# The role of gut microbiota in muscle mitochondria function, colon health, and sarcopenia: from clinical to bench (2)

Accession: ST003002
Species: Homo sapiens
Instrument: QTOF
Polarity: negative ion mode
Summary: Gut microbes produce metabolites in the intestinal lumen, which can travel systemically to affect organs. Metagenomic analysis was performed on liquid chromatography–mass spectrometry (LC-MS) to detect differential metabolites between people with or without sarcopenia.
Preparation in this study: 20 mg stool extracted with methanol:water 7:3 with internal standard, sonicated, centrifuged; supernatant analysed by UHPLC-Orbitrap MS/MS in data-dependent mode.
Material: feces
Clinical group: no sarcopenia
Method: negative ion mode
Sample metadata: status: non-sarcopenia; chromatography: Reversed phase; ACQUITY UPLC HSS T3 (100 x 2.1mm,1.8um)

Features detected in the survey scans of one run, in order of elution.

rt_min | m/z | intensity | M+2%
9.93 | 373.273 | 7.2e2 | -
9.93 | 500.912 | 4.6e2 | -
9.93 | 101.002 | 3.6e2 | -
9.93 | 256.845 | 3.1e2 | -
9.97 | 786.838 | 2.7e2 | -
9.98 | 213.186 | 1.0e3 | -
9.99 | 249.962 | 3.8e2 | -
10.00 | 245.895 | 3.1e2 | -
10.01 | 227.201 | 6.3e2 | -
10.01 | 101.002 | 3.4e2 | -
10.02 | 201.906 | 7.3e2 | -
10.02 | 225.185 | 5.2e2 | -
10.02 | 174.967 | 2.5e2 | -
10.04 | 197.962 | 5.1e2 | -
10.06 | 217.854 | 3.2e2 | -
10.07 | 236.816 | 3.4e2 | -
10.08 | 265.147 | 8.6e2 | -
10.08 | 256.844 | 3.4e2 | -
10.11 | 249.963 | 3.1e2 | -
10.12 | 213.186 | 1.2e3 | -
10.12 | 153.868 | 1.1e3 | -
10.12 | 612.893 | 3.5e2 | -
10.13 | 253.793 | 1.1e3 | -
10.14 | 255.791 | 7.2e2 | -
10.17 | 101.925 | 2.8e2 | -
10.17 | 241.216 | 3.3e2 | -
10.18 | 249.963 | 3.7e2 | -
10.21 | 375.274 | 1.1e3 | -
10.22 | 351.230 | 9.6e2 | -
10.22 | 59.015 | 5.3e2 | -
10.23 | 174.967 | 2.9e2 | -
10.26 | 256.845 | 4.3e2 | -
10.26 | 507.313 | 3.3e2 | -
10.26 | 114.989 | 2.8e2 | -
10.30 | 101.925 | 3.3e2 | -
10.33 | 217.854 | 3.6e2 | -
10.37 | 174.967 | 3.4e2 | -
10.38 | 469.911 | 2.6e2 | -
10.39 | 413.289 | 6.7e2 | -
10.39 | 612.893 | 3.7e2 | -
10.40 | 389.245 | 6.3e2 | -
10.40 | 59.015 | 2.6e2 | -
10.42 | 301.217 | 8.7e2 | -
10.45 | 216.853 | 1.2e3 | -
10.47 | 199.850 | 5.0e2 | -
10.49 | 786.839 | 4.0e2 | -
10.50 | 277.216 | 5.8e2 | -
10.50 | 114.989 | 2.8e2 | -
10.51 | 212.910 | 4.8e2 | -
10.54 | 409.250 | 3.0e2 | -
10.55 | 373.274 | 8.1e2 | -
10.56 | 283.195 | 3.8e2 | -
10.57 | 307.203 | 3.7e2 | -
10.57 | 156.944 | 4.4e2 | -
10.58 | 236.816 | 7.8e2 | -
10.59 | 334.223 | 4.7e2 | -
10.60 | 138.890 | 4.0e2 | -
10.61 | 84.938 | 3.2e2 | -
10.63 | 227.201 | 4.8e2 | -
10.63 | 612.893 | 4.3e2 | -
10.63 | 160.938 | 3.1e2 | -
10.64 | 174.967 | 3.2e2 | -
10.69 | 983.989 | 4.4e2 | -
10.71 | 268.953 | 9.4e2 | -
10.72 | 190.944 | 3.0e2 | -
10.74 | 599.365 | 5.8e2 | -
10.75 | 159.918 | 3.2e2 | -
10.76 | 327.231 | 6.6e2 | -
10.76 | 255.791 | 3.1e2 | -
10.79 | 114.990 | 4.1e2 | -
10.82 | 311.168 | 7.9e2 | -
10.82 | 253.216 | 6.4e2 | -
10.82 | 174.966 | 3.6e2 | -
10.86 | 1036.991 | 7.1e2 | -
10.88 | 309.278 | 3.7e2 | -
10.88 | 155.865 | 3.0e2 | -
10.89 | 768.861 | 5.0e2 | -
10.90 | 138.890 | 2.7e2 | -
10.91 | 212.911 | 3.4e2 | -
10.92 | 303.231 | 4.1e2 | -
10.94 | 255.791 | 3.5e2 | -
10.96 | 241.216 | 9.4e2 | -
10.96 | 162.914 | 6.7e2 | -
11.01 | 284.931 | 6.0e2 | -
11.04 | 156.944 | 5.5e2 | -
11.04 | 138.891 | 3.5e2 | -
11.05 | 365.245 | 9.5e2 | -
11.05 | 481.297 | 7.4e2 | -
11.05 | 279.231 | 5.6e2 | -
11.05 | 113.926 | 4.1e2 | -
11.05 | 367.243 | 4.1e2 | -
11.05 | 160.938 | 3.7e2 | -
11.05 | 389.289 | 2.5e2 | -
11.06 | 84.938 | 4.3e2 | -
11.06 | 258.864 | 4.9e2 | -
11.08 | 363.941 | 8.7e2 | -
11.13 | 114.990 | 3.6e2 | -
11.13 | 786.838 | 3.3e2 | -
11.14 | 153.868 | 2.8e2 | -
11.15 | 253.793 | 3.1e2 | -
11.23 | 159.919 | 3.7e2 | -
11.28 | 786.837 | 2.6e2 | -
11.35 | 114.989 | 3.3e2 | -
11.37 | 469.911 | 3.4e2 | -
11.37 | 113.926 | 3.0e2 | -
11.38 | 60.988 | 5.8e2 | -
11.39 | 325.183 | 8.7e2 | -
11.39 | 249.963 | 4.9e2 | -
11.43 | 339.199 | 4.0e2 | -
11.44 | 786.838 | 2.7e2 | -
11.45 | 110.984 | 9.8e2 | -
11.48 | 514.891 | 1.0e3 | -
11.48 | 634.888 | 6.1e2 | -
11.50 | 258.863 | 3.3e2 | -
11.55 | 162.914 | 4.1e2 | -
11.55 | 236.817 | 3.0e2 | -
11.57 | 160.939 | 3.2e2 | -
11.58 | 84.938 | 3.5e2 | -
11.61 | 499.916 | 6.5e2 | -
11.62 | 650.865 | 5.8e2 | -
11.62 | 339.199 | 2.8e2 | -
11.63 | 628.870 | 3.1e2 | -
11.64 | 786.838 | 3.3e2 | -
11.65 | 364.938 | 7.4e2 | -
11.68 | 114.990 | 3.8e2 | -
11.70 | 174.967 | 4.5e2 | -
11.75 | 299.906 | 3.0e2 | -
11.77 | 226.977 | 7.8e2 | -
11.78 | 955.967 | 2.8e2 | -
11.82 | 114.989 | 3.9e2 | -
11.84 | 520.908 | 8.8e2 | -
11.85 | 393.276 | 3.4e2 | -
11.86 | 529.866 | 6.0e2 | -
11.86 | 158.906 | 3.6e2 | -
11.93 | 160.938 | 3.1e2 | -
11.93 | 311.168 | 2.9e2 | -
11.94 | 469.911 | 3.6e2 | -
11.94 | 248.904 | 3.9e2 | -
11.98 | 269.248 | 2.9e2 | -
11.99 | 174.967 | 4.4e2 | -
12.00 | 983.990 | 2.6e2 | -
12.02 | 204.970 | 6.9e2 | -
12.05 | 137.892 | 4.0e2 | -
12.05 | 190.944 | 3.0e2 | -
12.06 | 79.958 | 4.0e2 | -
12.07 | 201.906 | 1.2e3 | -
12.07 | 197.962 | 9.6e2 | -
12.07 | 103.977 | 8.7e2 | -
12.07 | 119.947 | 7.7e2 | -
12.07 | 294.913 | 5.5e2 | -
12.07 | 243.916 | 4.6e2 | -
12.08 | 156.944 | 6.8e2 | -
12.08 | 97.931 | 5.8e2 | -
12.08 | 485.281 | 5.7e2 | -
12.08 | 84.938 | 4.5e2 | -
12.08 | 770.861 | 4.4e2 | -
12.09 | 118.969 | 4.7e2 | -
12.09 | 101.002 | 1.3e3 | -
12.09 | 138.019 | 5.9e2 | -
12.09 | 198.931 | 5.7e2 | -
12.09 | 509.287 | 4.0e2 | -
12.10 | 283.263 | 3.7e2 | -
12.10 | 276.990 | 3.0e2 | -
12.11 | 156.990 | 9.4e2 | -
12.11 | 281.248 | 5.6e2 | -
12.11 | 255.232 | 4.4e2 | -
12.11 | 493.292 | 3.7e2 | -
12.12 | 381.008 | 1.2e3 | -
12.12 | 269.248 | 6.3e2 | -
12.13 | 365.031 | 9.7e2 | -
12.13 | 465.303 | 9.5e2 | -
12.14 | 157.035 | 1.3e3 | -
12.14 | 201.957 | 8.9e2 | -
12.14 | 538.995 | 6.4e2 | -
12.14 | 599.005 | 1.0e3 | -
12.14 | 346.011 | 7.1e2 | -
12.14 | 176.985 | 6.5e2 | -
12.14 | 756.992 | 5.8e2 | -
12.15 | 674.991 | 1.3e3 | -
12.15 | 412.984 | 4.0e2 | -
12.15 | 202.987 | 3.3e2 | -
12.16 | 536.972 | 1.2e3 | -
12.16 | 694.959 | 7.3e2 | -
12.16 | 334.974 | 6.6e2 | -
12.16 | 352.942 | 5.4e2 | -
12.16 | 129.024 | 5.1e2 | -
12.16 | 930.960 | 4.5e2 | -
12.16 | 712.935 | 3.5e2 | -
12.17 | 772.970 | 1.2e3 | -
12.17 | 848.957 | 1.1e3 | -
12.17 | 632.955 | 1.0e3 | -
12.17 | 554.945 | 6.9e2 | -
12.17 | 866.929 | 6.3e2 | -
12.17 | 710.937 | 5.9e2 | -
12.17 | 650.930 | 5.0e2 | -
12.17 | 982.901 | 4.3e2 | -
12.17 | 428.963 | 4.2e2 | -
12.17 | 792.941 | 3.9e2 | -
12.17 | 476.962 | 3.6e2 | -
12.17 | 649.201 | 3.5e2 | -
